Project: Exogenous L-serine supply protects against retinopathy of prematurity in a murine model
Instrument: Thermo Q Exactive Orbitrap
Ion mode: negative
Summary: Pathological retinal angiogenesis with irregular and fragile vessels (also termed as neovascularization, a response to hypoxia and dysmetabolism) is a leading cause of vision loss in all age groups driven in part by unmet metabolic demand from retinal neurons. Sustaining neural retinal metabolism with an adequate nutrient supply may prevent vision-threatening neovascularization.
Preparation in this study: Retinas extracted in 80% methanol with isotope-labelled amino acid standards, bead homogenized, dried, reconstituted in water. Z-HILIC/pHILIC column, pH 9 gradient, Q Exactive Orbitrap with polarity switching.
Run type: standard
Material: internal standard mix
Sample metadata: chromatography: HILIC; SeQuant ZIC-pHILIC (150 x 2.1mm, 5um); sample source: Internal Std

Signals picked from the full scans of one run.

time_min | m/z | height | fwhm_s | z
12.90 | 121.039 | 2.6e4 | 18 | -
12.90 | 184.062 | 2.6e4 | 11 | -
12.90 | 173.082 | 2.6e4 | 8 | -
12.90 | 161.046 | 2.5e4 | 25 | -
12.90 | 108.038 | 2.5e4 | 15 | -
12.90 | 133.039 | 2.5e4 | 8 | -
12.90 | 116.024 | 2.3e4 | 16 | -
12.90 | 210.077 | 2.2e4 | 8 | -
12.90 | 161.082 | 2.2e4 | 8 | -
12.90 | 188.056 | 2.2e4 | 10 | -
12.90 | 146.035 | 2.2e4 | 15 | -
12.90 | 173.046 | 2.2e4 | 15 | -
12.90 | 117.019 | 2.1e4 | 10 | -
12.90 | 93.008 | 2.1e4 | 10 | -
12.90 | 203.092 | 2.1e4 | 8 | -
12.90 | 183.066 | 2.0e4 | 15 | -
12.90 | 98.972 | 1.9e4 | 37 | -
12.90 | 174.066 | 1.8e4 | 10 | -
12.90 | 155.035 | 1.8e4 | 11 | -
12.90 | 200.093 | 1.8e4 | 11 | -
12.90 | 211.073 | 1.8e4 | 10 | -
12.90 | 170.046 | 1.7e4 | 6 | -
12.90 | 135.030 | 1.7e4 | 12 | -
12.90 | 115.029 | 1.7e4 | 7 | -
12.90 | 147.030 | 1.6e4 | 8 | -
12.90 | 135.055 | 1.6e4 | 16 | -
12.90 | 119.060 | 1.6e4 | 7 | -
12.90 | 142.040 | 1.6e4 | 11 | -
12.90 | 174.077 | 1.5e4 | 10 | -
12.90 | 78.364 | 1.5e4 | 15 | -
12.90 | 84.459 | 1.5e4 | 8 | -
12.90 | 96.697 | 1.5e4 | 18 | -
12.90 | 158.071 | 1.4e4 | 10 | -
12.90 | 243.099 | 1.4e4 | 7 | -
12.90 | 174.978 | 1.4e4 | 16 | -
12.90 | 169.051 | 1.4e4 | 15 | -
12.90 | 158.034 | 1.4e4 | 4 | -
12.90 | 147.055 | 1.4e4 | 8 | -
12.90 | 199.072 | 1.3e4 | 15 | -
12.90 | 229.083 | 1.3e4 | 16 | -
12.90 | 237.088 | 1.3e4 | 39 | -
12.90 | 199.061 | 1.3e4 | 8 | -
12.90 | 197.057 | 1.3e4 | 6 | -
12.90 | 117.044 | 1.3e4 | 8 | -
12.90 | 172.050 | 1.3e4 | 14 | -
12.90 | 164.082 | 1.2e4 | 12 | -
12.90 | 176.056 | 1.1e4 | 15 | -
12.90 | 227.104 | 1.1e4 | 12 | -
12.90 | 100.655 | 1.1e4 | 22 | -
12.90 | 213.077 | 1.1e4 | 16 | -
12.90 | 176.082 | 1.0e4 | 14 | -
12.90 | 394.836 | 9.7e3 | 16 | -
12.90 | 217.908 | 9.7e3 | 14 | -
12.90 | 100.959 | 9.7e3 | 14 | -
12.90 | 242.104 | 9.5e3 | 63 | -
12.90 | 185.046 | 9.4e3 | 10 | -
12.90 | 353.864 | 9.2e3 | 23 | -
12.90 | 218.103 | 8.9e3 | 10 | -
12.90 | 150.029 | 8.7e3 | 22 | -
12.90 | 178.911 | 8.6e3 | 12 | -
12.90 | 188.093 | 8.3e3 | 66 | -
12.90 | 159.030 | 8.2e3 | 16 | -
12.90 | 905.879 | 8.2e3 | 19 | -
12.90 | 157.273 | 8.1e3 | 29 | -
12.90 | 682.928 | 8.1e3 | 10 | -
12.90 | 279.595 | 7.9e3 | 22 | -
12.90 | 219.087 | 7.9e3 | 18 | -
12.90 | 69.873 | 7.7e3 | 18 | -
12.90 | 91.718 | 7.5e3 | 16 | -
12.90 | 122.071 | 7.3e3 | 30 | -
12.90 | 151.050 | 7.2e3 | 7 | -
12.90 | 149.054 | 7.1e3 | 15 | -
12.90 | 240.088 | 7.0e3 | 16 | -
12.90 | 201.088 | 7.0e3 | 54 | -
12.90 | 224.093 | 6.9e3 | 33 | -
12.90 | 92.691 | 6.2e3 | 14 | -
12.92 | 120.019 | 3.1e4 | 88 | -
12.92 | 68.013 | 2.2e4 | 12 | -
12.92 | 185.082 | 2.1e4 | 12 | -
12.92 | 201.077 | 2.0e4 | 15 | -
12.92 | 111.055 | 1.6e4 | 59 | -
12.92 | 134.007 | 1.2e4 | 11 | -
12.92 | 69.899 | 1.1e4 | 19 | -
12.92 | 100.654 | 1.1e4 | 22 | -
12.92 | 96.696 | 1.1e4 | 16 | -
12.92 | 338.853 | 1.0e4 | 14 | -
12.92 | 88.466 | 9.1e3 | 18 | -
12.92 | 107.055 | 8.8e3 | 14 | -
12.92 | 95.193 | 7.7e3 | 15 | -
12.92 | 78.333 | 7.5e3 | 24 | -
12.92 | 95.951 | 7.2e3 | 15 | -
12.92 | 187.168 | 7.2e3 | 8 | -
12.92 | 226.473 | 6.9e3 | 18 | -
12.92 | 180.076 | 6.4e3 | 20 | -
12.92 | 112.039 | 6.1e3 | 50 | -
12.92 | 84.288 | 6.1e3 | 16 | -
12.95 | 179.881 | 2.0e4 | 16 | -
12.95 | 84.457 | 1.2e4 | 14 | -
12.95 | 285.010 | 9.1e3 | 19 | -
12.95 | 78.366 | 7.4e3 | 31 | -
12.95 | 352.841 | 6.9e3 | 18 | -
12.95 | 454.819 | 6.3e3 | 11 | -
12.95 | 450.799 | 6.1e3 | 8 | -
12.97 | 294.886 | 2.4e4 | 16 | -
12.97 | 374.852 | 1.8e4 | 15 | -
12.97 | 260.838 | 9.5e3 | 14 | -
12.97 | 206.836 | 9.0e3 | 15 | -
12.97 | 238.890 | 7.3e3 | 11 | -
12.97 | 197.884 | 6.8e3 | 9 | -
12.99 | 218.904 | 3.8e4 | 16 | -
12.99 | 330.841 | 3.0e4 | 15 | -
12.99 | 352.832 | 2.1e4 | 15 | -
12.99 | 456.807 | 1.9e4 | 14 | -
12.99 | 247.030 | 1.6e4 | 12 | -
12.99 | 292.894 | 1.6e4 | 12 | -
12.99 | 84.459 | 1.6e4 | 14 | -
12.99 | 150.996 | 1.3e4 | 5 | -
12.99 | 185.891 | 1.1e4 | 14 | -
12.99 | 472.781 | 1.0e4 | 14 | -
12.99 | 221.806 | 1.0e4 | 45 | -
12.99 | 198.926 | 8.9e3 | 11 | -
12.99 | 78.365 | 8.5e3 | 16 | -
12.99 | 218.913 | 7.6e3 | 19 | -
12.99 | 434.825 | 6.5e3 | 5 | -
12.99 | 187.167 | 6.3e3 | 25 | -
13.01 | 98.973 | 1.9e4 | 8 | -
13.01 | 152.916 | 1.7e4 | 18 | -
13.01 | 97.222 | 1.4e4 | 18 | -
13.01 | 106.060 | 1.4e4 | 35 | -
13.01 | 98.937 | 1.3e4 | 16 | -
13.01 | 174.979 | 1.2e4 | 11 | -
13.01 | 314.864 | 1.1e4 | 12 | -
13.01 | 276.841 | 1.1e4 | 12 | -
13.01 | 134.008 | 1.0e4 | 19 | -
13.01 | 462.187 | 9.5e3 | 22 | -
13.01 | 353.861 | 9.0e3 | 16 | -
13.01 | 157.273 | 8.8e3 | 15 | -
13.01 | 94.029 | 7.7e3 | 15 | -
13.01 | 188.020 | 7.5e3 | 43 | -
13.01 | 226.072 | 7.4e3 | 19 | -
13.01 | 629.087 | 7.3e3 | 27 | -
13.04 | 117.019 | 1.4e4 | 9 | -
13.04 | 256.889 | 1.3e4 | 12 | -
13.04 | 88.466 | 1.2e4 | 12 | -
13.04 | 99.019 | 9.8e3 | 62 | -
13.04 | 573.837 | 9.6e3 | 8 | -
13.04 | 232.873 | 9.3e3 | 12 | -
13.04 | 238.878 | 8.9e3 | 14 | -
13.04 | 682.914 | 7.8e3 | 8 | -
13.04 | 78.334 | 7.3e3 | 19 | -
13.04 | 115.548 | 7.2e3 | 15 | -
13.04 | 488.954 | 7.1e3 | 8 | -
13.04 | 86.852 | 6.5e3 | 13 | -
13.06 | 106.020 | 1.5e4 | 19 | -
13.06 | 256.899 | 1.3e4 | 19 | -
13.06 | 118.992 | 1.1e4 | 42 | -
13.06 | 238.890 | 9.0e3 | 7 | -
13.06 | 67.030 | 6.2e3 | 16 | -
13.08 | 314.895 | 1.1e4 | 5 | -
13.10 | 253.913 | 1.4e4 | 16 | -
13.10 | 276.885 | 8.7e3 | 15 | -
13.10 | 238.900 | 8.3e3 | 35 | -
13.10 | 336.877 | 7.9e3 | 8 | -
13.10 | 232.892 | 6.7e3 | 25 | -
13.13 | 356.040 | 3.9e4 | 8 | 1
13.13 | 196.894 | 3.8e4 | 23 | -
13.13 | 330.891 | 2.3e4 | 10 | -
13.13 | 259.960 | 1.9e4 | 15 | -
13.13 | 272.921 | 1.2e4 | 7 | -
13.13 | 271.924 | 8.7e3 | 19 | -
13.13 | 426.879 | 8.7e3 | 21 | -
13.13 | 423.160 | 8.3e3 | 14 | -
13.13 | 312.971 | 8.1e3 | 20 | -
13.13 | 313.003 | 7.1e3 | 20 | -
13.13 | 350.891 | 6.6e3 | 9 | -
13.15 | 228.920 | 3.8e4 | 12 | -
13.15 | 274.871 | 2.0e4 | 26 | -
13.15 | 154.974 | 1.4e4 | 10 | -
13.15 | 78.971 | 7.2e3 | 11 | -
13.15 | 439.075 | 7.1e3 | 8 | -
13.15 | 437.176 | 6.9e3 | 15 | -
13.17 | 194.945 | 4.3e4 | 27 | -
13.17 | 314.879 | 3.9e4 | 21 | -
13.17 | 236.902 | 3.9e4 | 23 | -
13.17 | 288.949 | 3.6e4 | 14 | -
13.17 | 259.021 | 2.9e4 | 12 | -
13.17 | 237.988 | 2.8e4 | 15 | -
13.17 | 259.970 | 2.6e4 | 16 | -
13.17 | 297.955 | 2.4e4 | 15 | -
13.17 | 173.008 | 2.0e4 | 15 | -
13.17 | 129.018 | 1.8e4 | 12 | -
13.17 | 209.029 | 1.7e4 | 35 | -
13.17 | 186.964 | 1.2e4 | 12 | -
13.17 | 96.986 | 1.0e4 | 30 | -
13.17 | 366.926 | 7.3e3 | 12 | -
13.17 | 279.944 | 7.3e3 | 14 | -
13.17 | 232.951 | 6.5e3 | 11 | -
13.19 | 176.935 | 3.8e4 | 26 | -
13.19 | 386.033 | 1.5e4 | 11 | -
13.19 | 161.992 | 8.3e3 | 15 | -
13.19 | 287.952 | 8.0e3 | 15 | -
13.19 | 281.030 | 7.2e3 | 8 | -
13.19 | 285.040 | 6.8e3 | 11 | -
13.19 | 409.145 | 6.6e3 | 15 | -
13.22 | 165.039 | 3.0e4 | 55 | -
13.22 | 94.963 | 2.6e4 | 41 | -
13.22 | 178.883 | 1.1e4 | 27 | -
13.22 | 296.868 | 1.0e4 | 22 | -
13.22 | 357.947 | 7.9e3 | 16 | -
13.22 | 108.041 | 6.8e3 | 34 | -
13.22 | 156.943 | 6.5e3 | 10 | -
13.24 | 216.927 | 3.3e4 | 52 | -
13.24 | 140.982 | 2.1e4 | 10 | -
13.24 | 262.952 | 1.5e4 | 23 | -
13.24 | 399.903 | 6.9e3 | 14 | -
13.24 | 184.984 | 6.9e3 | 25 | -
13.24 | 319.936 | 6.2e3 | 16 | -
13.26 | 295.965 | 3.0e4 | 23 | -
13.26 | 163.024 | 9.5e3 | 51 | -
13.26 | 374.846 | 7.3e3 | 26 | -
13.26 | 168.081 | 6.7e3 | 152 | -
13.29 | 156.935 | 1.6e4 | 43 | -
13.29 | 314.904 | 1.0e4 | 15 | -
13.29 | 285.019 | 8.1e3 | 36 | -
13.29 | 356.861 | 8.0e3 | 26 | -
13.29 | 293.178 | 6.7e3 | 33 | -
13.33 | 176.942 | 1.7e4 | 41 | -
13.33 | 147.028 | 1.3e4 | 22 | -
13.33 | 313.174 | 8.7e3 | 19 | -
13.33 | 338.886 | 6.8e3 | 36 | -
13.35 | 175.945 | 2.8e4 | 40 | -
13.35 | 198.982 | 1.7e4 | 44 | -
13.35 | 149.008 | 1.2e4 | 50 | -
13.35 | 331.900 | 1.1e4 | 36 | -
13.35 | 76.981 | 7.1e3 | 42 | -
13.38 | 253.923 | 2.7e4 | 39 | -
13.38 | 189.039 | 1.3e4 | 18 | -
13.38 | 176.950 | 9.2e3 | 39 | -
13.38 | 161.045 | 8.9e3 | 10 | -
13.38 | 115.002 | 8.1e3 | 62 | -
13.38 | 337.183 | 7.3e3 | 52 | -
13.38 | 274.896 | 6.5e3 | 36 | -
13.40 | 294.880 | 2.3e4 | 41 | -
13.40 | 408.878 | 1.1e4 | 36 | -
13.40 | 323.168 | 7.3e3 | 54 | -
13.42 | 425.080 | 2.4e4 | 11 | -
13.42 | 348.911 | 1.9e4 | 39 | -
13.42 | 258.949 | 1.7e4 | 43 | -
13.42 | 156.943 | 1.4e4 | 8 | -
13.42 | 314.887 | 1.3e4 | 39 | -
13.42 | 261.072 | 1.0e4 | 15 | -
13.42 | 299.148 | 8.8e3 | 52 | -
13.42 | 270.934 | 7.8e3 | 14 | -
13.42 | 336.887 | 6.8e3 | 29 | -
13.45 | 485.133 | 4.0e4 | 76 | -
13.45 | 235.912 | 3.5e4 | 40 | 1
13.45 | 236.909 | 1.8e4 | 46 | -
13.45 | 471.117 | 1.6e4 | 94 | -
13.45 | 429.087 | 7.7e3 | 6 | -
13.45 | 426.889 | 6.5e3 | 36 | -
13.47 | 135.944 | 2.9e4 | 39 | -
13.47 | 390.868 | 1.8e4 | 40 | -
13.47 | 313.890 | 1.7e4 | 39 | -
13.47 | 372.857 | 1.2e4 | 36 | -
13.47 | 500.151 | 9.1e3 | 33 | -
13.47 | 309.152 | 6.4e3 | 82 | -
13.47 | 353.215 | 6.3e3 | 37 | -
13.47 | 254.928 | 6.2e3 | 35 | -
13.49 | 254.920 | 1.7e4 | 40 | -
13.49 | 276.894 | 1.6e4 | 61 | -
13.49 | 152.926 | 8.9e3 | 70 | -
13.49 | 332.898 | 8.1e3 | 36 | -
13.49 | 340.930 | 8.0e3 | 43 | -
13.49 | 95.975 | 8.0e3 | 57 | -
13.49 | 136.961 | 7.7e3 | 55 | -
13.49 | 84.458 | 7.6e3 | 7 | -
13.49 | 78.971 | 6.3e3 | 22 | -
13.54 | 94.996 | 2.8e4 | 10 | -
13.54 | 246.949 | 1.4e4 | 51 | -
13.54 | 132.029 | 1.0e4 | 58 | -
13.54 | 193.034 | 8.7e3 | 48 | -
13.54 | 327.190 | 7.1e3 | 108 | -
13.56 | 175.023 | 2.3e4 | 17 | -
13.56 | 175.061 | 1.9e4 | 22 | -
13.56 | 256.895 | 1.9e4 | 134 | -
13.56 | 205.034 | 1.5e4 | 24 | -
13.56 | 172.915 | 1.3e4 | 31 | -
13.56 | 118.992 | 1.2e4 | 37 | -
13.56 | 161.045 | 1.1e4 | 13 | -
13.56 | 341.205 | 7.8e3 | 47 | -
13.56 | 396.864 | 6.9e3 | 98 | -
13.59 | 191.093 | 8.0e3 | 32 | -
13.59 | 93.008 | 7.0e3 | 26 | -
13.59 | 298.876 | 6.2e3 | 35 | -
13.61 | 177.039 | 6.6e3 | 48 | -
13.63 | 116.982 | 1.2e4 | 40 | -
13.63 | 119.039 | 1.1e4 | 8 | -
13.63 | 172.997 | 8.6e3 | 17 | -
13.68 | 128.034 | 1.0e4 | 69 | -
13.68 | 514.167 | 9.2e3 | 32 | -
13.68 | 76.956 | 8.9e3 | 35 | -
13.68 | 563.110 | 7.6e3 | 40 | -
13.68 | 313.174 | 7.3e3 | 35 | -
13.70 | 499.149 | 3.9e4 | 90 | -
13.70 | 419.088 | 1.9e4 | 42 | 1
13.70 | 166.974 | 1.1e4 | 8 | -
13.70 | 244.951 | 9.3e3 | 7 | -
13.70 | 655.108 | 8.0e3 | 8 | -
13.70 | 345.129 | 6.8e3 | 40 | -
13.73 | 633.126 | 2.3e4 | 8 | -
13.75 | 166.053 | 4.0e4 | 211 | -
13.75 | 179.055 | 1.4e4 | 12 | -
13.75 | 267.071 | 1.3e4 | 69 | -
13.75 | 486.135 | 8.7e3 | 88 | -
13.77 | 87.008 | 8.6e3 | 32 | -
13.77 | 106.020 | 6.5e3 | 23 | -
13.79 | 102.055 | 9.3e3 | 50 | -
13.79 | 225.098 | 7.9e3 | 14 | -
13.82 | 94.962 | 3.4e4 | 7 | -
13.82 | 146.044 | 1.8e4 | 71 | -
13.84 | 182.058 | 8.6e3 | 23 | -
13.89 | 221.059 | 1.4e4 | 12 | -
13.89 | 193.023 | 9.2e3 | 37 | -
13.91 | 94.996 | 3.8e4 | 23 | -
13.91 | 117.018 | 1.6e4 | 14 | -
13.91 | 119.039 | 1.2e4 | 25 | -
13.91 | 214.938 | 1.1e4 | 82 | -
13.91 | 76.981 | 1.1e4 | 46 | -
13.95 | 241.058 | 1.2e4 | 18 | -
13.95 | 84.459 | 6.9e3 | 15 | -
13.98 | 274.905 | 1.7e4 | 142 | -
13.98 | 236.920 | 1.2e4 | 83 | -
13.98 | 124.006 | 9.4e3 | 157 | -
13.98 | 442.016 | 7.5e3 | 19 | -
14.02 | 154.912 | 7.8e3 | 17 | -
14.05 | 224.915 | 7.9e3 | 82 | -
14.05 | 176.942 | 7.1e3 | 15 | -
14.05 | 84.460 | 6.6e3 | 29 | -
14.07 | 158.943 | 8.9e3 | 80 | -
14.07 | 192.918 | 8.2e3 | 123 | -
14.09 | 92.024 | 3.7e4 | 8 | -
14.09 | 149.046 | 1.3e4 | 10 | -
14.09 | 158.046 | 1.1e4 | 18 | -
14.09 | 188.057 | 7.5e3 | 8 | -
14.09 | 132.866 | 6.5e3 | 115 | -
14.09 | 161.082 | 6.5e3 | 24 | -
14.09 | 164.045 | 6.2e3 | 8 | -
14.12 | 94.963 | 3.7e4 | 25 | -
14.12 | 120.019 | 3.2e4 | 15 | -
14.12 | 147.028 | 1.4e4 | 59 | -
14.12 | 184.062 | 8.2e3 | 11 | -
14.12 | 161.046 | 7.8e3 | 14 | -
14.12 | 200.093 | 7.7e3 | 7 | -
14.12 | 272.869 | 6.3e3 | 100 | -
14.14 | 90.009 | 2.9e4 | 7 | -
14.14 | 189.077 | 1.7e4 | 10 | -
14.14 | 175.061 | 1.7e4 | 10 | -
14.14 | 121.039 | 1.2e4 | 8 | -
14.14 | 89.013 | 9.7e3 | 12 | -
14.14 | 76.957 | 9.6e3 | 10 | -
14.14 | 212.093 | 7.4e3 | 12 | -
14.14 | 203.092 | 7.2e3 | 11 | -
14.14 | 191.093 | 7.1e3 | 29 | -
14.14 | 156.055 | 7.1e3 | 10 | -
14.16 | 134.046 | 1.4e4 | 33 | -
14.19 | 284.056 | 1.0e4 | 10 | -
14.19 | 183.010 | 6.5e3 | 59 | -
14.21 | 203.018 | 8.2e3 | 14 | -
14.23 | 94.996 | 3.5e4 | 17 | -
14.25 | 188.020 | 6.8e3 | 33 | -
14.30 | 94.962 | 4.0e4 | 15 | -
14.30 | 208.933 | 2.5e4 | 176 | -
14.32 | 172.915 | 2.2e4 | 30 | -
14.32 | 183.066 | 6.7e3 | 21 | -
14.32 | 164.034 | 6.6e3 | 44 | -
14.35 | 129.018 | 1.2e4 | 23 | -
14.42 | 149.046 | 7.8e3 | 28 | -
14.42 | 84.950 | 7.8e3 | 51 | -
14.53 | 313.174 | 6.9e3 | 33 | -
14.55 | 286.911 | 8.7e3 | 146 | -
14.55 | 216.921 | 8.3e3 | 54 | -
14.55 | 190.929 | 6.4e3 | 63 | -
14.60 | 119.039 | 1.5e4 | 58 | -
14.62 | 119.039 | 1.2e4 | 28 | -
14.65 | 374.864 | 6.4e3 | 30 | -
14.65 | 121.020 | 6.4e3 | 12 | -
14.67 | 334.872 | 9.6e3 | 145 | -
14.67 | 250.980 | 6.5e3 | 44 | -
14.69 | 172.997 | 1.9e4 | 23 | -
14.69 | 161.046 | 1.0e4 | 28 | -
14.71 | 166.956 | 6.9e3 | 139 | -
14.71 | 84.457 | 6.8e3 | 29 | -
14.74 | 198.990 | 1.7e4 | 88 | -
14.74 | 313.930 | 1.4e4 | 46 | -
14.74 | 76.981 | 1.1e4 | 58 | -
14.78 | 122.035 | 3.7e4 | 33 | -
14.78 | 176.928 | 1.4e4 | 73 | -
14.78 | 117.019 | 7.8e3 | 14 | -
14.78 | 216.920 | 6.6e3 | 28 | -
14.85 | 120.019 | 3.4e4 | 58 | -
